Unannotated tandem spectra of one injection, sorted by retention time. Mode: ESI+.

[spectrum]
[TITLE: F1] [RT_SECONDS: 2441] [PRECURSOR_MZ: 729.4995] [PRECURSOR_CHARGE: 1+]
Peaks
184.0721 1.000
337.2715 0.777
155.0096 0.312
185.0753 0.222
186.0765 0.210
95.0849 0.109
326.9390 0.071
425.3888 0.065
127.0820 0.064
487.3854 0.064
331.8333 0.064
522.1324 0.063
227.9802 0.063
517.1348 0.061
177.0318 0.061
292.6788 0.060
121.0252 0.055
105.1111 0.051

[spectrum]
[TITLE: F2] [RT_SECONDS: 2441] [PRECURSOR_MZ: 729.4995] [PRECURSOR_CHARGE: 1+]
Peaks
337.2533 1.000
711.4965 0.638
313.2280 0.105
393.2617 0.070
712.4323 0.043
183.9992 0.038
185.0528 0.015
575.6047 0.015
263.1727 0.013
245.2130 0.012

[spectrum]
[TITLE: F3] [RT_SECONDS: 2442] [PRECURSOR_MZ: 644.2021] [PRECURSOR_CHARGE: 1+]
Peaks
595.1127 1.000
373.0572 0.339
357.0767 0.233
447.1932 0.227
609.1652 0.212
626.4924 0.160
371.1567 0.145
354.9868 0.130
372.0349 0.104
223.0323 0.091
356.0351 0.086
446.0754 0.067
224.9944 0.060
445.0256 0.051
627.5306 0.042
608.2849 0.040
387.1595 0.033
545.4968 0.032
584.4336 0.030
579.1954 0.027
540.3215 0.026
404.3110 0.023
594.1263 0.022
206.9561 0.022
514.3542 0.021
223.9935 0.021
586.3625 0.020
625.6938 0.019
570.3623 0.018
578.3771 0.018
270.2610 0.018
201.0842 0.018
546.6127 0.018
197.0575 0.017
585.4792 0.016
472.3861 0.016

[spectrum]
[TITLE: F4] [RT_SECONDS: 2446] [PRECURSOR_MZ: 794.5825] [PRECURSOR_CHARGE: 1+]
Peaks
523.4652 1.000
338.2292 0.169
337.2322 0.118
339.2279 0.096
713.5427 0.075
776.5443 0.049
731.5182 0.044
457.2593 0.034
459.3237 0.031
524.3932 0.024
408.3038 0.020
777.5118 0.019
622.6190 0.016
184.0775 0.015
749.6311 0.015
468.4476 0.011

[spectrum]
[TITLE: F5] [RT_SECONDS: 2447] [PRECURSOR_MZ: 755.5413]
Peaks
737.4424 1.000
184.0524 0.441
337.2194 0.345
681.5319 0.328
339.2356 0.172
663.4948 0.133
583.4908 0.128
524.4600 0.124
598.4321 0.098
185.0822 0.083
601.5862 0.074
569.3931 0.074
263.1728 0.072
755.5305 0.050
738.0713 0.048
614.5507 0.046
517.3036 0.045
561.5600 0.039
443.4133 0.035
523.4679 0.035
471.2232 0.035
499.3569 0.034
525.5083 0.034
195.0150 0.032
545.2463 0.029
682.3826 0.028
738.7274 0.028
265.2104 0.026
405.2053 0.026
719.6602 0.025
695.6188 0.024
555.5164 0.024
697.2673 0.023
643.4351 0.023
712.3131 0.022
496.4614 0.022

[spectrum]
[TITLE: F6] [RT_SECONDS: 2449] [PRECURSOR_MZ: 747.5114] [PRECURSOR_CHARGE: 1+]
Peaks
337.1888 1.000
711.5481 0.575
729.5316 0.439
184.0792 0.322
313.2277 0.166
575.5204 0.118
562.4999 0.071
364.2756 0.062
355.2451 0.051
393.3390 0.051
606.7238 0.041
730.6951 0.038
420.5072 0.036
338.1748 0.031
382.9780 0.031
384.3551 0.029
690.4985 0.029
689.4298 0.027
623.2385 0.023
514.5399 0.019
649.4342 0.019
675.5116 0.018
728.2158 0.018
342.2098 0.015
633.6432 0.015
684.7314 0.015
609.4315 0.014
361.2142 0.014
207.0335 0.014
574.5634 0.014
712.4126 0.014
475.3413 0.014
621.4714 0.013
185.0888 0.013
290.8313 0.012
551.6420 0.012

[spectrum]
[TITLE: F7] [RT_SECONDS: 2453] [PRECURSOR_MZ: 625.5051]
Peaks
314.2138 1.000
313.2281 0.743
315.3166 0.547
368.2543 0.213
185.0927 0.192
159.0313 0.180
240.1084 0.174
144.9859 0.161
369.2277 0.159
171.0568 0.151
201.1873 0.150
237.1312 0.150
169.0040 0.149
142.9871 0.149
239.1331 0.137
183.0174 0.136
294.1707 0.136
227.1147 0.135
211.0759 0.131
607.4437 0.126
202.1159 0.125
224.1483 0.120
147.0737 0.117
184.0496 0.109
157.1753 0.106
129.0743 0.106
142.0264 0.105
551.7189 0.104
213.1767 0.103
312.2609 0.101
214.1409 0.101
158.0734 0.100
194.9977 0.096
173.1152 0.095
265.1783 0.093
197.1411 0.092

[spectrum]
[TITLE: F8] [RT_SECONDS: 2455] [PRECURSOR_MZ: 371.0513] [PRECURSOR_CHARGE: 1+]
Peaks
328.9222 1.000
353.0064 0.271
194.9315 0.266
259.1985 0.138
295.0058 0.136
311.0488 0.127
355.0661 0.118
147.0526 0.051
241.1737 0.045
313.1315 0.036
128.9716 0.032
203.0762 0.030
237.0806 0.029
329.7676 0.028
354.1526 0.023
160.9987 0.021
287.1367 0.014
252.9167 0.013
335.1086 0.013
312.0762 0.011
309.3672 0.011

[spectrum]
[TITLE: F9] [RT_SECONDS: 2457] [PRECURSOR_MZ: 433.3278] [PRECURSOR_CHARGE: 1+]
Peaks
289.0618 1.000
275.0351 0.919
141.0550 0.615
127.0848 0.542
85.0855 0.267
293.0707 0.196
307.1241 0.185
99.0643 0.140
148.9417 0.100
388.3431 0.068
322.8686 0.042
415.2254 0.040
320.8599 0.035
239.2525 0.016
313.3747 0.010

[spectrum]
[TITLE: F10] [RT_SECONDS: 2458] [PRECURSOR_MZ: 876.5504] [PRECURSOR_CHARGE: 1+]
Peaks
818.4885 1.000
858.5720 0.767
789.5825 0.634
791.4479 0.532
859.3573 0.258
616.4994 0.250
691.5352 0.223
841.0385 0.207
816.6335 0.201
614.8933 0.189
748.4271 0.170
817.6233 0.166
337.3238 0.150
613.4176 0.145
735.7386 0.140
664.5291 0.138
844.5295 0.136
339.2335 0.132
800.6255 0.128
739.8517 0.127
623.4308 0.124
635.4709 0.115
771.3579 0.114
577.3901 0.109
546.2405 0.102
792.4847 0.102
814.7924 0.101
540.2200 0.098
764.8575 0.092
459.2716 0.091
335.2662 0.089
594.1947 0.089
714.5522 0.083
689.5413 0.082
820.6125 0.080
804.5901 0.079

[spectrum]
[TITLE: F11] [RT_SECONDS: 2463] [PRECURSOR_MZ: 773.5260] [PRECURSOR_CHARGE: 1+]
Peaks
184.0721 1.000
339.2869 0.242
337.2712 0.200
185.0765 0.099
620.4119 0.066
737.7797 0.060
125.1114 0.057
341.8562 0.056
732.6153 0.055
340.2623 0.051
340.2910 0.049
413.1971 0.049
92.1218 0.044

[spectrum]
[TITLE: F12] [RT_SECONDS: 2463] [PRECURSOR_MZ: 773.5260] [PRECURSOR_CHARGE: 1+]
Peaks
339.2582 1.000
337.2418 0.566
755.5912 0.396
184.0680 0.164
601.5974 0.159
737.5283 0.132
588.6395 0.083
714.6360 0.073
686.5012 0.073
339.9500 0.064
675.6738 0.064
756.5507 0.046
715.6248 0.037
391.3672 0.036
417.2688 0.033
632.4945 0.027
681.5548 0.024
590.5502 0.023
419.0663 0.021
265.2441 0.018
509.3164 0.017
676.5872 0.016
247.2690 0.016
263.2672 0.016
489.1400 0.015
713.5261 0.015
313.3226 0.015
381.2190 0.014
619.2839 0.013
677.5369 0.012
591.5933 0.012
383.2901 0.012
650.6742 0.011
663.4421 0.011
527.6319 0.011
699.5675 0.011

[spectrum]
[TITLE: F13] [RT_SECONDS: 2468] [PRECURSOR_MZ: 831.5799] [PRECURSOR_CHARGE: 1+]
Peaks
207.9967 1.000
283.0170 0.649
646.4839 0.371
120.9655 0.194
624.5018 0.188
184.0719 0.163
549.4835 0.150
209.0011 0.087
239.2340 0.033
688.9192 0.028
181.8993 0.027
416.2134 0.027
185.0761 0.026
111.1105 0.026
759.3869 0.026
216.1501 0.025
464.2498 0.025
728.9839 0.024
514.0263 0.024
645.4785 0.023
584.6275 0.022
95.0848 0.021
589.9532 0.021
358.2510 0.020

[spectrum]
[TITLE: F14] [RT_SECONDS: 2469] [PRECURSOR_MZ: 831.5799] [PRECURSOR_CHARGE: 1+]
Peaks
646.4908 1.000
744.4678 0.472
283.0438 0.282
813.5083 0.167
624.5250 0.167
207.9617 0.129
571.4886 0.116
733.4816 0.104
549.4966 0.085
495.2934 0.067
493.3518 0.065
743.5393 0.056
772.4700 0.037
505.2402 0.036
664.5315 0.036
645.6160 0.035
788.5789 0.026
471.4474 0.023
625.4432 0.019
402.2590 0.018
765.4062 0.018
208.8288 0.017
647.4888 0.017
757.4082 0.016
593.3794 0.014
623.6396 0.014
447.3233 0.014
339.2862 0.013
577.3944 0.012
403.2066 0.012
575.0355 0.012
501.1839 0.011
747.3923 0.011
355.1154 0.011
265.0693 0.011
575.6429 0.011

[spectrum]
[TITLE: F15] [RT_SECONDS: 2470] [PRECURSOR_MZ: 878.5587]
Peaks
791.6034 1.000
860.7087 0.735
287.0306 0.654
693.5155 0.573
618.4187 0.539
818.5308 0.414
820.6505 0.384
623.4073 0.368
819.5083 0.332
792.5763 0.311
573.5293 0.292
624.5945 0.270
749.2927 0.244
640.5479 0.219
621.5725 0.197
861.8353 0.175
652.5178 0.165
834.6299 0.162
854.1940 0.158
598.2891 0.148
619.4631 0.137
856.8757 0.132
504.2934 0.129
521.7939 0.129
711.6255 0.128
845.9047 0.122
254.8610 0.119
700.7122 0.117
463.4418 0.115
760.8182 0.111
737.5853 0.107
599.4233 0.106
681.9883 0.104
729.5775 0.103
367.3577 0.102
774.4427 0.099

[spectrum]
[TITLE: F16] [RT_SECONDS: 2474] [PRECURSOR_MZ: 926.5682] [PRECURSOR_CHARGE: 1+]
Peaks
908.6398 1.000
286.9123 0.778
765.4758 0.401
867.5740 0.302
839.5396 0.292
853.4312 0.281
666.6703 0.255
599.3304 0.240
308.9785 0.214
782.6833 0.204
909.5876 0.195
649.4206 0.194
667.3700 0.191
841.7461 0.187
600.5055 0.178
640.5403 0.177
327.9899 0.175
868.6025 0.156
771.3123 0.156
696.9883 0.151
764.4294 0.149
851.6943 0.145
751.8717 0.142
570.6759 0.137
891.0641 0.135
403.2039 0.133
738.5387 0.128
669.5734 0.123
825.7649 0.123
632.6781 0.121
866.7119 0.119
900.3861 0.112
372.3127 0.112
300.2499 0.106
538.6107 0.105
882.7422 0.102

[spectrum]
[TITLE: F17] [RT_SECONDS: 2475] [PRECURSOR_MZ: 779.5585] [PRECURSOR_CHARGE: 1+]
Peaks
387.2506 1.000
761.5216 0.709
313.2222 0.352
295.2465 0.084
549.5378 0.084
231.0428 0.083
692.4590 0.080
387.9374 0.065
184.0685 0.063
369.2361 0.054
339.2535 0.047
625.5461 0.040
562.5107 0.040
762.4688 0.037
638.4850 0.036
361.3157 0.033
691.4813 0.028
449.3255 0.022
351.2999 0.021
343.3056 0.019
550.6112 0.018
215.1797 0.018
271.2472 0.017
743.7307 0.017
719.5254 0.016
733.4651 0.016
505.3894 0.014
688.4698 0.014
393.2713 0.013
721.4806 0.013
331.2088 0.012
201.1217 0.012
239.2078 0.012
225.1726 0.011
541.3449 0.011
329.3023 0.011

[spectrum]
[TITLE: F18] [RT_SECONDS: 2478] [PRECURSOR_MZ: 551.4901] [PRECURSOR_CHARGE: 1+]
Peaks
551.4980 1.000
237.1554 0.418
238.1476 0.406
239.1504 0.314
240.1811 0.258
219.2755 0.079
294.1887 0.078
477.4631 0.075
241.1845 0.075
220.1118 0.065
123.0722 0.063
135.1350 0.063
137.0609 0.060
533.4564 0.060
120.9654 0.052
476.4002 0.049
136.0197 0.046
149.1021 0.043
266.1922 0.039
222.1511 0.038
293.2338 0.037
124.1191 0.033
495.5396 0.032
150.0984 0.032
122.0383 0.031
295.2213 0.028
151.1801 0.026
164.1505 0.025
139.0318 0.024
125.1303 0.024
152.1364 0.023
165.1717 0.021
137.9817 0.021
298.3260 0.019
211.0904 0.019
221.1395 0.018

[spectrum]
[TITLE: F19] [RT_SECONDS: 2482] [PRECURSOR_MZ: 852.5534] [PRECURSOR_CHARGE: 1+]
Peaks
765.5027 1.000
834.5509 0.996
667.5310 0.735
549.5680 0.226
183.9992 0.195
807.3453 0.138
766.5198 0.128
581.3226 0.113
575.5584 0.097
522.2821 0.088
592.5438 0.084
835.6307 0.084
596.2494 0.083
635.5524 0.082
439.3201 0.073
579.4653 0.067
778.5232 0.065
793.5925 0.060
648.4539 0.060
680.5343 0.060
747.5261 0.059
467.1937 0.057
552.4073 0.057
523.2869 0.056
713.5104 0.054
794.3990 0.051
550.6165 0.051
736.4792 0.051
215.0849 0.048
363.1701 0.047
576.3391 0.047
551.4592 0.047
820.5436 0.046
517.3779 0.045
705.5054 0.045
808.9388 0.041

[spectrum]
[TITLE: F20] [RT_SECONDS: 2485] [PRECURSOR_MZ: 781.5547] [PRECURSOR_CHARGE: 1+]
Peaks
763.4692 1.000
550.4828 0.757
184.0681 0.339
609.5516 0.322
624.6620 0.302
640.6195 0.227
707.4814 0.171
723.4194 0.111
587.5711 0.108
551.4213 0.099
231.1007 0.097
651.5164 0.094
700.5178 0.088
455.3473 0.087
545.2965 0.086
388.3477 0.084
521.4387 0.079
596.5546 0.075
639.8835 0.073
721.7546 0.066
549.0414 0.063
622.5073 0.062
185.1288 0.062
764.8550 0.060
669.7108 0.059
542.4207 0.056
623.6558 0.056
325.3925 0.055
469.0729 0.052
194.9787 0.050
341.0802 0.048
523.6462 0.045
471.2754 0.044
231.8996 0.043
389.3266 0.042
539.1534 0.040

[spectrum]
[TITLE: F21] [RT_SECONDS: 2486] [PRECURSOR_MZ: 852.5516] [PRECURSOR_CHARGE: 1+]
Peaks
669.4451 1.000
836.5608 0.957
623.6013 0.695
624.6191 0.615
184.0049 0.490
767.4651 0.316
549.5532 0.220
713.5001 0.155
820.5518 0.147
822.6249 0.119
327.2155 0.114
837.4872 0.106
749.4409 0.098
716.5016 0.096
791.5884 0.094
796.3407 0.093
773.4558 0.091
385.2874 0.090
794.5283 0.089
697.5077 0.088
637.6097 0.088
714.6191 0.087
341.3531 0.086
765.5048 0.073
231.0338 0.072
670.1777 0.069
756.5728 0.066
809.6116 0.066
780.5881 0.062
782.7697 0.061
598.3752 0.060
668.4126 0.059
610.5363 0.055
635.3907 0.054
633.4425 0.054
766.4460 0.054

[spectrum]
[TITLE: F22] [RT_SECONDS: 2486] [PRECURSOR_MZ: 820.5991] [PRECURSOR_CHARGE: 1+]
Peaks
100.1116 1.000
184.0721 0.126
549.4847 0.109
95.0851 0.030
313.2714 0.023
109.1009 0.019
311.2568 0.017
237.2198 0.017
97.1007 0.015
135.1156 0.013
121.1004 0.013
123.1162 0.012
239.2349 0.011

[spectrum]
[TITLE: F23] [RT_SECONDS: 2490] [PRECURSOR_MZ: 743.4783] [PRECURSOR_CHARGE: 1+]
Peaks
571.4642 1.000
194.8933 0.955
549.4711 0.765
725.5021 0.108
589.5391 0.084
487.1984 0.058
669.5084 0.048
687.5115 0.039
184.0316 0.030
572.3868 0.025
413.1988 0.024
431.1243 0.023
489.3180 0.021
507.2757 0.021
505.2982 0.020
177.0027 0.016
550.2900 0.015
602.5446 0.014
645.5809 0.014

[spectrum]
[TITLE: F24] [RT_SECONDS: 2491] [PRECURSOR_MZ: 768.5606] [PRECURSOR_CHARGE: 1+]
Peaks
551.5179 1.000
550.5592 0.298
549.5411 0.170
552.4149 0.023
597.5167 0.019
627.5870 0.011
750.4806 0.011

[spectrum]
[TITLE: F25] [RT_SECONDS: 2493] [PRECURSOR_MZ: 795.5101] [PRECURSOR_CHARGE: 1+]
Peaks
184.0722 1.000
313.2718 0.398
624.5032 0.306
314.2750 0.267
312.2381 0.254
549.4840 0.254
368.2630 0.254
311.2347 0.242
367.2589 0.217
293.2249 0.141
294.2267 0.094
642.5132 0.082
270.2281 0.066
269.2240 0.066
386.2761 0.064
95.0854 0.046
385.2734 0.042
199.1458 0.040
213.1620 0.040
211.1464 0.039
185.1307 0.033
169.1008 0.033
214.1652 0.032
459.2402 0.031
284.2439 0.030
183.1145 0.030
329.2400 0.026
239.2339 0.026
283.2398 0.026
121.1013 0.024
171.1153 0.024
155.0098 0.023
173.1312 0.022
338.1032 0.022
131.0850 0.020
460.2531 0.019

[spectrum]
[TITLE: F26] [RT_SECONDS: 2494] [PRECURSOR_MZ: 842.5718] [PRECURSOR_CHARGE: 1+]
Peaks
625.5131 1.000
624.5322 0.257
623.5474 0.125
626.2415 0.038
797.6134 0.034
824.6581 0.025
313.3276 0.022
184.0705 0.021
549.5869 0.019
361.2693 0.017
314.3618 0.014
387.2623 0.012
702.5172 0.011
779.5997 0.011

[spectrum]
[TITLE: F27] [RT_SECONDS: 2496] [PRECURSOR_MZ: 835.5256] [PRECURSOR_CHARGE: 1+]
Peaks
651.5121 1.000
549.5000 0.488
565.5242 0.453
623.5660 0.413
818.5961 0.387
576.5625 0.210
184.0415 0.165
650.5801 0.151
695.4574 0.100
547.5042 0.079
664.4602 0.073
719.6005 0.070
649.6338 0.068
580.3223 0.059
737.4053 0.057
579.3080 0.050
369.2825 0.049
575.4592 0.049
566.2841 0.048
800.4104 0.046
791.6094 0.035
778.4846 0.035
804.6934 0.034
510.4364 0.034
738.5933 0.033
339.4023 0.030
662.4674 0.029
760.5457 0.027
523.3003 0.027
506.3024 0.027
680.5662 0.026
682.7354 0.026
577.5129 0.025
773.5697 0.025
776.6420 0.024
313.3350 0.024

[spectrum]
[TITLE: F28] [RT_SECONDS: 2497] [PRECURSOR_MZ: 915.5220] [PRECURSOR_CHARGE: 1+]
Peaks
194.9711 1.000
549.5295 0.220
855.5111 0.147
743.6738 0.125
897.6906 0.092
611.1519 0.060
655.4672 0.037
361.2065 0.036
898.5782 0.031
857.5066 0.030
603.2582 0.022
817.7347 0.022
550.3636 0.018
659.3584 0.018
872.4780 0.017
626.5947 0.016
367.2292 0.015
623.5254 0.015
639.4558 0.015
774.7538 0.015
383.1991 0.015
560.3533 0.015
796.8110 0.014
856.3960 0.014
614.3755 0.014
557.5443 0.013
575.3019 0.013
609.5715 0.013
469.3876 0.013
739.4910 0.013
481.3115 0.013
472.4569 0.012
608.4508 0.012
651.5441 0.012
523.3898 0.012
761.2863 0.011

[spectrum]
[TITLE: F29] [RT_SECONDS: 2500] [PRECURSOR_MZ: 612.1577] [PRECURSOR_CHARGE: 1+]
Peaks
313.2250 1.000
314.2046 0.298
357.0113 0.295
595.1815 0.244
594.5699 0.242
281.0925 0.213
355.0668 0.191
356.0947 0.151
593.4429 0.102
297.0955 0.095
298.9694 0.083
325.3053 0.049
201.1258 0.044
579.1732 0.042
327.3953 0.037
311.3294 0.037
373.1708 0.035
283.1512 0.031
314.9301 0.031
221.0558 0.031
239.1634 0.030
440.4105 0.027
357.9581 0.025
300.1712 0.024
416.0724 0.024
222.0568 0.023
282.2189 0.023
169.1365 0.023
199.1252 0.022
329.2473 0.021
202.0067 0.021
328.3195 0.021
347.2681 0.020
257.2446 0.020
223.1346 0.019
131.0713 0.018

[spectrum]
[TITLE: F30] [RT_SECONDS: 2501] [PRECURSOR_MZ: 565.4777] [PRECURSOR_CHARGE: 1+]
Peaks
547.4318 1.000
253.1058 0.895
371.0605 0.871
565.4738 0.735
217.2520 0.629
313.3305 0.414
309.2412 0.340
235.1507 0.311
548.4833 0.307
254.2158 0.236
161.0772 0.145
218.2094 0.133
467.3453 0.124
271.1354 0.108
239.1311 0.103
507.3971 0.097
151.1133 0.094
519.3821 0.086
207.1209 0.084
123.1556 0.078
337.3944 0.075
341.2657 0.074
489.5758 0.073
147.0277 0.073
165.1724 0.071
529.5244 0.068
137.1235 0.067
556.8341 0.064
236.2429 0.062
451.4043 0.062
179.1338 0.062
310.1844 0.061
477.1103 0.061
283.2232 0.060
468.2714 0.059
127.0724 0.058

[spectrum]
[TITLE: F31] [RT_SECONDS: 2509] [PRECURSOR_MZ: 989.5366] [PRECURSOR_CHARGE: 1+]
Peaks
623.5441 1.000
971.5990 0.537
817.5271 0.287
929.5802 0.210
904.5720 0.100
906.3311 0.092
944.7098 0.086
972.5398 0.086
368.3617 0.075
367.1018 0.073
970.5969 0.056
702.2933 0.055
624.4581 0.055
739.5614 0.053
369.4033 0.052
250.0136 0.052
640.5123 0.051
707.2450 0.051
595.4941 0.050
666.8069 0.046
795.4785 0.045
953.6556 0.044
614.3130 0.041
907.4928 0.040
384.3430 0.038
733.4061 0.034
788.3042 0.031
336.1231 0.030
895.7206 0.030
939.7324 0.028
714.3749 0.027
954.7230 0.027
635.2015 0.026
534.2568 0.026
657.3611 0.024
360.0944 0.023

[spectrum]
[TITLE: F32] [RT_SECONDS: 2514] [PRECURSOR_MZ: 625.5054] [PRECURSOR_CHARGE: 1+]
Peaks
314.2616 1.000
313.2560 0.864
315.2540 0.478
369.2509 0.365
239.1678 0.262
368.2723 0.246
173.1658 0.170
185.0305 0.169
213.1523 0.165
240.1674 0.162
339.2631 0.158
183.1482 0.155
161.1924 0.153
171.0720 0.148
159.0754 0.148
197.2025 0.139
199.1736 0.134
157.0979 0.133
169.0484 0.132
147.0979 0.125
209.1620 0.125
131.0636 0.121
294.2596 0.118
367.3490 0.117
201.1875 0.110
181.1227 0.109
145.0815 0.109
223.0961 0.106
293.2435 0.105
155.0736 0.103
212.0814 0.101
142.9601 0.098
298.2513 0.088
184.1780 0.088
144.1905 0.086
158.1293 0.083

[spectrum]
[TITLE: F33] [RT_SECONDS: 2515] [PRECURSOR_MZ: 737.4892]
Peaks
565.5024 1.000
309.1408 0.259
552.5270 0.235
601.5563 0.210
583.5721 0.175
719.4133 0.165
184.0693 0.162
550.5507 0.098
564.5165 0.093
551.4910 0.092
210.9688 0.085
263.2117 0.082
548.4799 0.081
475.3832 0.072
301.2185 0.065
419.2750 0.064
303.2097 0.060
401.2330 0.060
265.1632 0.057
547.3615 0.055
639.6376 0.054
455.3454 0.047
319.2088 0.046
527.5820 0.044
321.1730 0.036
445.3779 0.036
313.2729 0.035
283.1654 0.034
154.9591 0.033
457.1827 0.033
477.3087 0.031
720.4011 0.031
245.1796 0.029
566.4470 0.027
479.4047 0.027
285.2231 0.026

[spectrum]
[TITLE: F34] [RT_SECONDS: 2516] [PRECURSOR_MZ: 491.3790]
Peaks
446.2766 1.000
473.3085 0.739
474.2906 0.148
393.2605 0.134
403.1819 0.096
482.9790 0.095
313.2852 0.088
428.2754 0.080
455.1618 0.077
444.9294 0.075
320.1701 0.068
475.1083 0.064
447.1543 0.063
433.2949 0.052
283.1207 0.048
319.3206 0.048
398.2401 0.047
367.2034 0.045
195.1160 0.042
184.0597 0.041
402.1279 0.039
341.1486 0.038
413.4676 0.036
416.1938 0.036
449.2026 0.036
456.3580 0.035
394.1668 0.034
333.1673 0.034
173.0272 0.034
179.0777 0.033
253.1008 0.033
410.6898 0.032
417.3828 0.030
184.8153 0.029
431.3037 0.029
321.1218 0.029

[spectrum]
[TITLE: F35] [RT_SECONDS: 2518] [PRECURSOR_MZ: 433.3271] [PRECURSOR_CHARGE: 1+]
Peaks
275.1186 1.000
289.0975 0.944
141.0978 0.556
127.0742 0.483
85.1095 0.261
293.1013 0.169
148.9564 0.144
99.0724 0.128
307.1330 0.122
320.9633 0.030
415.3661 0.025
322.9343 0.025
275.9259 0.019
239.2318 0.014
167.0697 0.013

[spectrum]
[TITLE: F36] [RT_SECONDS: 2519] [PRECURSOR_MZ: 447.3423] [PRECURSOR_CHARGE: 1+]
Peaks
307.1576 1.000
429.3668 0.996
289.0681 0.644
141.0828 0.603
311.2187 0.533
431.1113 0.308
85.1016 0.198
148.9615 0.122
166.9852 0.121
99.0831 0.118
312.3282 0.051
155.0063 0.049
211.1025 0.047
83.0482 0.040
430.2343 0.039
237.2682 0.032
253.2875 0.030
349.2891 0.030
193.0554 0.026
275.1574 0.025
354.4353 0.018
411.3081 0.014
309.2094 0.013
355.2159 0.013
180.1535 0.012
419.2244 0.011
412.4932 0.010
143.0779 0.010

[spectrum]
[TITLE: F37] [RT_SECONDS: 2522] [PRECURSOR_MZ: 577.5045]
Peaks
320.2015 1.000
264.1652 0.771
321.1886 0.626
263.1252 0.595
239.2156 0.573
240.2801 0.450
319.1433 0.420
265.1800 0.411
559.4460 0.392
503.5020 0.365
123.1300 0.211
241.1252 0.208
246.2109 0.190
163.1322 0.178
560.4404 0.172
177.1470 0.171
189.1692 0.158
135.1584 0.152
521.5377 0.146
249.2218 0.131
133.1114 0.118
315.3064 0.117
120.9996 0.113
190.2072 0.108
175.1412 0.105
134.0038 0.103
147.0241 0.103
149.0595 0.102
178.1648 0.098
518.4393 0.097
313.3451 0.095
193.0580 0.094
137.0569 0.092
162.0481 0.092
245.1701 0.088
165.0730 0.086

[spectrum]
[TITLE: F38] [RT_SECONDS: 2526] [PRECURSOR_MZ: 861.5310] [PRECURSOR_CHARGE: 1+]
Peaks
676.5356 1.000
601.4799 0.757
600.4991 0.297
599.5416 0.171
843.6364 0.120
675.5579 0.114
825.6549 0.045
313.2798 0.044
345.2335 0.039
343.3550 0.033
763.6046 0.031
314.2471 0.030
689.5771 0.027
344.2592 0.026
184.0648 0.023
648.3000 0.021
787.4615 0.020
315.3118 0.019
671.5188 0.018
524.3197 0.017
271.0218 0.015
550.4851 0.015
531.1840 0.014
549.1848 0.014
653.4941 0.014
493.2299 0.013
798.2509 0.013
735.6786 0.012
720.6050 0.012
603.2277 0.011
575.5063 0.011
623.2617 0.011
688.4802 0.010
803.7285 0.010

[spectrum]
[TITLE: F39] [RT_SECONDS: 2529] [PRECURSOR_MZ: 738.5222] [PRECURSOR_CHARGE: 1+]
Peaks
184.1207 1.000
721.7755 0.866
598.4858 0.524
310.3471 0.432
185.1068 0.376
609.3804 0.281
226.9807 0.184
640.6655 0.180
438.1580 0.165
604.8605 0.163
577.3929 0.158
373.3064 0.147
624.6578 0.133
691.5087 0.128
363.3724 0.118
341.3569 0.117
722.5602 0.107
567.4718 0.101
601.5159 0.101
476.4339 0.068
511.5424 0.058
681.3740 0.057
525.4612 0.056
401.2961 0.053
313.3127 0.053

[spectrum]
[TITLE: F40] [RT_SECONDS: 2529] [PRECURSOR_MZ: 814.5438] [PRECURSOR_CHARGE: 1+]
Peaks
625.5939 1.000
797.6038 0.816
796.5505 0.603
624.6920 0.249
184.1269 0.147
623.6348 0.146
597.5405 0.108
779.5707 0.108
780.6188 0.083
467.1943 0.070
642.5420 0.068
673.5746 0.063
778.8990 0.061
703.2230 0.052
644.0242 0.048
451.2247 0.047
594.3501 0.045
737.7649 0.042
756.3652 0.042
541.3804 0.040
723.7793 0.038
497.4531 0.038
603.3546 0.038
755.5409 0.037
403.2902 0.036
466.3880 0.035
526.5157 0.031
579.7574 0.030
238.0894 0.029
761.6144 0.026
741.4303 0.025
635.3669 0.024
315.2509 0.023
368.1761 0.023
781.7035 0.022
422.5059 0.022

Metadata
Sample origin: Mus musculus
Preparation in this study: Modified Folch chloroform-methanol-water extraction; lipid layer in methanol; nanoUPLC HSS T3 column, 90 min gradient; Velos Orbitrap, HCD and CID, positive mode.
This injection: strain: C57BL/6J; method: LC-MS/MS lipidomics, HSS T3 column, Velos Orbitrap, positive mode; material: lung
Dataset: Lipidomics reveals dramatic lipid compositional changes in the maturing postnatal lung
